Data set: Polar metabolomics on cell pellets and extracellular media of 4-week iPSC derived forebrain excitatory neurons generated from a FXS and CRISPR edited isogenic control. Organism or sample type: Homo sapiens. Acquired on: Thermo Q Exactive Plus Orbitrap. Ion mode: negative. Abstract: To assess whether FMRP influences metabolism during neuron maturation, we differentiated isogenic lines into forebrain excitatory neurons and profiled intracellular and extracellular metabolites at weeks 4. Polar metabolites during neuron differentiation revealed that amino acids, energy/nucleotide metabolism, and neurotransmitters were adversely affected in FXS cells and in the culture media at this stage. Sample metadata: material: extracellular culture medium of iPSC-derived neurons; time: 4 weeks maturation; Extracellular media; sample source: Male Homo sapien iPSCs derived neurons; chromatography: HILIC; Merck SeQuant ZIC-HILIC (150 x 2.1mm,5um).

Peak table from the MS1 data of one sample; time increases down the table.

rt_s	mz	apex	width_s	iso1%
804	126.030	2.7e5	6	-
804	170.046	2.7e5	6	-
804	215.093	2.6e5	6	-
804	213.078	2.6e5	6	-
804	155.035	2.6e5	6	-
804	146.046	2.6e5	4	-
804	220.084	2.5e5	3	-
804	84.019	2.5e5	6	-
804	100.003	2.5e5	6	-
804	207.088	2.5e5	6	-
804	189.041	2.5e5	6	-
804	194.056	2.4e5	6	-
804	188.094	2.4e5	6	-
804	141.030	2.4e5	6	-
804	115.029	2.3e5	6	-
804	79.029	2.3e5	6	-
804	119.035	2.3e5	6	-
804	192.077	2.3e5	6	-
804	182.046	2.2e5	6	-
804	269.116	2.2e5	4	-
804	153.066	2.2e5	6	-
804	117.045	2.2e5	6	-
804	212.057	2.2e5	6	-
804	197.083	2.2e5	6	-
804	124.014	2.1e5	4	-
804	144.019	2.0e5	6	-
804	186.067	2.0e5	6	-
804	218.104	2.0e5	6	-
804	257.116	2.0e5	4	-
804	201.089	2.0e5	6	-
804	178.073	1.9e5	6	-
804	174.030	1.8e5	6	-
804	164.057	1.8e5	4	-
804	174.041	1.8e5	6	-
804	155.045	1.7e5	6	-
804	257.079	1.7e5	3	-
804	227.068	1.7e5	4	-
804	137.071	1.7e5	6	-
804	167.057	1.7e5	6	-
804	245.079	1.6e5	4	-
804	273.111	1.6e5	5	-
804	188.082	1.5e5	4	-
804	248.079	1.5e5	4	-
804	254.105	1.5e5	5	-
804	266.116	1.5e5	6	-
804	215.068	1.5e5	6	-
804	112.003	1.4e5	4	-
804	242.068	1.4e5	5	-
804	222.078	1.3e5	3	-
804	231.100	1.3e5	5	-
804	72.992	1.2e5	6	-
804	235.084	1.2e5	3	-
804	101.034	1.2e5	7	-
804	280.096	1.1e5	5	-
804	248.116	1.0e5	4	-
804	226.110	1.0e5	5	-
804	260.116	9.9e4	5	-
804	199.098	9.8e4	7	-
804	269.080	9.6e4	6	-
804	241.121	9.5e4	3	-
804	151.039	8.9e4	20	-
804	228.053	8.8e4	4	-
804	256.095	8.7e4	6	-
804	247.084	8.5e4	4	-
804	236.094	8.4e4	4	21
804	271.132	8.4e4	3	-
805	228.089	5.5e5	4	14
805	225.089	3.8e5	4	-
805	229.084	3.4e5	4	-
805	230.105	3.2e5	4	-
805	243.100	3.2e5	4	-
805	244.084	2.7e5	4	-
805	239.105	2.2e5	4	-
805	253.084	1.9e5	4	-
805	267.100	1.9e5	4	-
805	224.094	1.9e5	4	-
805	246.100	1.9e5	4	-
805	231.089	1.7e5	5	-
805	258.100	1.7e5	4	-
805	223.074	1.7e5	4	-
805	234.100	1.6e5	5	-
805	259.095	1.6e5	5	-
805	221.068	1.5e5	4	-
805	282.111	1.5e5	6	-
805	227.105	1.5e5	4	-
805	271.095	1.5e5	5	-
805	229.073	1.3e5	5	-
805	252.100	1.2e5	5	-
805	294.112	1.2e5	5	-
805	285.111	1.1e5	5	-
805	249.089	1.1e5	5	-
805	264.101	1.1e5	5	-
805	233.068	1.0e5	5	-
805	281.116	1.0e5	5	-
805	238.085	9.8e4	5	-
805	226.084	9.5e4	6	-
805	278.116	9.4e4	5	-
805	238.073	9.4e4	5	-
805	223.083	9.0e4	4	-
806	240.089	2.4e5	4	-
